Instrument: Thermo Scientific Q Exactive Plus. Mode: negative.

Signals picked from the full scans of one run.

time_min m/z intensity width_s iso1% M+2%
5.84 363.1200 2.7e5 3 17 -
5.84 329.0703 1.4e5 4 15 -
5.84 279.1087 9.6e4 4 - -
5.85 325.0726 8.3e4 3 - -
5.86 153.0194 1.1e5 4 - -
5.86 475.2397 9.6e4 8 22 -
5.87 631.8054 9.1e4 3 72 -
5.88 225.0407 1.9e5 3 11 -
5.89 137.0244 3.8e5 5 7 -
5.89 172.0981 1.6e5 5 9 -
5.90 209.0457 2.4e5 3 12 -
5.92 89.0244 1.0e6 14 - -
5.92 421.1365 9.4e5 3 19 3
5.92 438.1266 3.6e5 3 18 3
5.92 375.1311 2.0e5 3 14 -
5.92 255.0887 1.3e5 3 12 -
5.93 341.0673 1.2e5 3 - -
5.93 198.0773 8.3e4 6 11 -
5.94 112.9856 6.9e5 21 - -
5.94 204.0701 3.5e5 4 10 4
5.95 163.0435 1.1e5 4 - -
5.96 397.1717 1.1e5 6 16 -
5.97 301.1770 5.7e5 3 14 2
5.97 380.1830 8.0e4 3 - -
5.97 302.1512 7.8e4 3 20 -
5.98 146.9660 3.7e5 6 - -
5.99 333.1346 6.8e5 3 19 2
5.99 396.1300 2.1e5 3 17 -
5.99 220.0617 1.9e5 3 12 -
5.99 232.0595 9.3e4 7 19 -
6.00 348.1666 5.8e5 3 17 10
6.00 331.1765 2.2e5 3 20 -
6.00 353.1585 9.0e4 3 22 -
6.00 370.1873 8.2e4 3 22 -
6.00 229.0984 6.4e5 3 13 -
6.00 178.0875 1.6e5 4 13 -
6.00 304.1040 1.1e5 3 13 -
6.00 327.1353 1.0e5 3 19 -
6.01 175.0977 1.4e5 3 8 -
6.02 89.0245 1.0e6 1 - -
6.02 243.1715 5.7e5 3 12 -
6.02 243.0811 4.4e5 3 11 4
6.02 267.0877 1.8e5 3 12 -
6.04 146.9660 4.0e5 3 - -
6.04 361.1507 8.1e4 4 - -
6.05 163.0402 4.9e5 3 - -
6.06 287.1038 1.3e5 3 17 -
6.08 371.2299 1.0e5 3 17 -
6.10 405.2064 1.5e5 3 22 -
6.10 397.1715 1.0e5 3 20 -
6.11 241.1195 2.2e5 3 12 -
6.11 486.2569 1.2e5 3 29 -
6.12 280.1190 1.4e5 3 15 -
6.12 163.0401 6.7e5 5 - -
6.14 323.0409 1.2e5 3 16 -
6.15 269.1032 1.8e5 3 15 -
6.16 209.0820 7.9e4 3 11 -
6.18 89.0244 1.0e6 13 - -
6.18 473.2239 1.5e5 4 18 -
6.19 112.9856 7.0e5 12 - -
6.19 91.0553 7.6e4 21 - -
6.20 277.1559 2.6e5 4 14 -
6.20 172.0981 2.6e5 8 8 -
6.21 458.0030 6.2e5 5 15 96
6.21 441.0128 3.7e5 4 14 100
6.21 461.9968 1.8e5 5 10 8
6.21 445.0066 1.1e5 4 19 11
6.23 221.0457 7.8e5 3 11 -
6.23 163.0402 7.5e5 9 10 -
6.23 227.1291 3.9e5 3 11 -
6.23 346.1410 1.4e5 10 20 -
6.23 239.0928 9.3e4 4 16 -
6.23 273.0884 8.2e4 4 13 -
6.23 299.1502 8.0e4 3 22 -
6.23 363.1312 1.2e5 10 17 -
6.23 281.0668 1.1e5 3 14 -
6.24 89.0245 1.0e6 8 - -
6.24 146.9660 3.6e5 2 - -
6.24 199.0589 1.1e5 4 8 -
6.24 85.0659 8.3e4 4 - -
6.27 239.0563 9.7e4 3 11 -
6.28 352.1041 1.1e5 3 15 -
6.29 563.1408 1.5e5 4 29 7
6.29 213.0771 8.7e4 3 11 -
6.30 146.9660 4.2e5 5 - -
6.30 239.1291 3.7e5 3 15 -
6.30 441.1980 1.1e5 7 - -
6.30 335.1616 1.0e5 4 19 -
6.33 321.1458 3.6e5 4 16 2
6.34 377.1356 8.6e5 3 19 3
6.34 296.0600 2.3e5 3 14 -
6.35 323.1350 1.4e5 3 15 7
6.36 146.9661 4.2e5 2 - -
6.37 143.0714 3.7e5 4 7 -
6.37 283.0826 1.5e5 3 13 -
6.37 519.2674 1.0e5 3 21 -
6.39 182.0824 5.9e5 5 11 -
6.39 369.1127 4.0e5 3 18 3
6.39 146.0612 8.3e4 3 - -
6.40 146.9660 4.0e5 5 - -
6.40 230.1400 1.1e5 3 12 -
6.41 89.0245 9.4e5 3 - -
6.42 187.0072 1.7e5 4 9 5
6.43 277.1559 1.3e5 3 15 -
6.45 563.2922 9.7e4 8 28 8
6.46 753.2468 8.5e4 3 38 11
6.48 197.8080 8.0e4 5 - -
6.49 517.2502 2.6e5 3 24 -
6.50 330.2034 2.0e5 4 17 -
6.50 361.1506 1.4e5 6 16 -
6.50 338.0883 1.4e5 3 18 -
6.51 357.2144 1.3e5 5 17 -
6.53 201.1133 3.1e5 3 9 -
6.53 427.2336 9.9e4 3 22 -
6.54 172.0980 5.6e5 4 8 -
6.54 239.0926 1.4e5 3 13 -
6.55 225.1134 2.2e5 7 13 -
6.56 89.0244 1.0e6 23 - -
6.56 244.0439 2.4e5 4 6 -
6.56 227.0538 2.1e5 4 7 -
6.56 179.0350 1.7e5 4 11 -
6.56 141.0558 1.4e5 4 8 -
6.56 258.9911 1.2e5 4 10 18
6.56 283.0824 1.0e5 3 17 -
6.56 303.9888 9.3e4 4 12 -
6.56 341.1217 8.6e4 3 - -
6.58 215.0926 7.7e4 4 - -
6.59 371.2298 8.0e4 3 20 -
6.60 163.0401 3.2e5 3 - -
6.60 300.1929 1.9e5 3 14 -
6.61 485.2240 1.0e5 7 22 -
6.61 247.1188 9.8e4 3 10 -
6.63 163.0401 7.0e5 2 - -
6.63 189.0770 4.5e5 3 9 -
6.63 367.1035 2.1e5 3 18 -
6.64 146.9660 4.8e5 11 - -
6.65 242.1036 1.2e5 3 12 -
6.65 403.2086 1.1e5 3 26 -
6.66 437.0548 8.0e4 3 18 -
6.67 146.9660 4.9e5 2 - -
6.67 275.1040 2.7e5 3 16 -
6.67 277.0330 7.7e4 3 - -
6.68 250.1086 1.0e5 3 12 -
6.69 285.1708 8.5e5 3 16 1
6.70 607.3185 9.7e4 8 28 7
6.72 277.1558 6.3e5 3 16 -
6.72 247.1552 1.4e5 3 14 -
6.72 332.1617 7.7e4 16 19 -
6.72 175.0976 2.9e5 3 8 -
6.72 152.0717 1.2e5 8 10 -
6.75 268.0828 1.7e5 16 13 -
6.75 146.9660 4.8e5 6 - -
6.75 564.2871 8.8e4 3 20 -
6.76 561.2763 3.4e5 3 25 6
6.76 547.2970 1.6e5 3 27 -
6.76 330.2035 1.4e5 3 15 -
6.76 197.8080 1.2e5 4 - -
6.76 195.8109 8.8e4 4 - -
6.77 208.0616 9.8e4 4 - -
6.77 202.1086 7.9e4 4 - -
6.77 252.0991 7.7e4 3 11 -
6.78 439.1470 9.5e4 3 17 -
6.79 230.1035 3.4e5 4 10 -
6.79 215.0927 1.5e5 3 10 -
6.80 206.0823 6.8e5 3 11 -
6.80 217.1082 2.1e5 3 13 -
6.81 112.9856 8.2e5 37 - -
6.81 585.3255 2.9e5 3 31 5
6.81 194.0282 2.7e5 3 9 6
6.81 119.0502 9.6e5 3 7 -
6.82 310.0757 7.8e4 3 - -
6.85 314.2088 1.6e5 4 15 -
6.85 300.1931 9.1e4 3 17 -
6.86 385.0567 1.1e5 3 21 -
6.86 242.1037 8.3e4 6 12 -
6.89 529.2503 1.0e5 7 21 -
6.89 364.1884 8.8e4 3 14 -
6.89 367.1512 2.6e5 6 17 -
6.89 384.1414 2.6e5 6 17 -
6.89 259.1453 1.8e5 7 15 -
6.89 505.2117 1.1e5 6 26 -
6.89 303.1353 8.5e4 7 20 -
6.89 389.1338 8.0e4 6 17 -
6.91 146.9661 4.6e5 4 - -
6.91 447.2615 1.6e5 3 25 -
6.91 184.0981 1.1e5 4 9 -
6.91 540.2565 1.1e5 3 27 -
6.92 166.0591 5.2e5 3 - -
6.93 173.0820 8.2e5 3 8 -
6.95 112.9856 8.2e5 9 - -
6.95 651.3446 8.0e4 9 - -
6.95 303.6067 1.1e5 3 35 -
6.97 166.0590 9.7e5 3 - -
6.97 456.2171 2.0e5 3 21 -
6.97 353.1355 8.4e4 54 21 -
6.98 476.2606 1.1e5 3 22 7
6.99 195.0664 2.5e5 3 10 -
7.00 591.3233 3.1e5 3 29 6
7.00 608.3135 1.6e5 3 26 -
7.00 316.1666 9.8e4 3 16 -
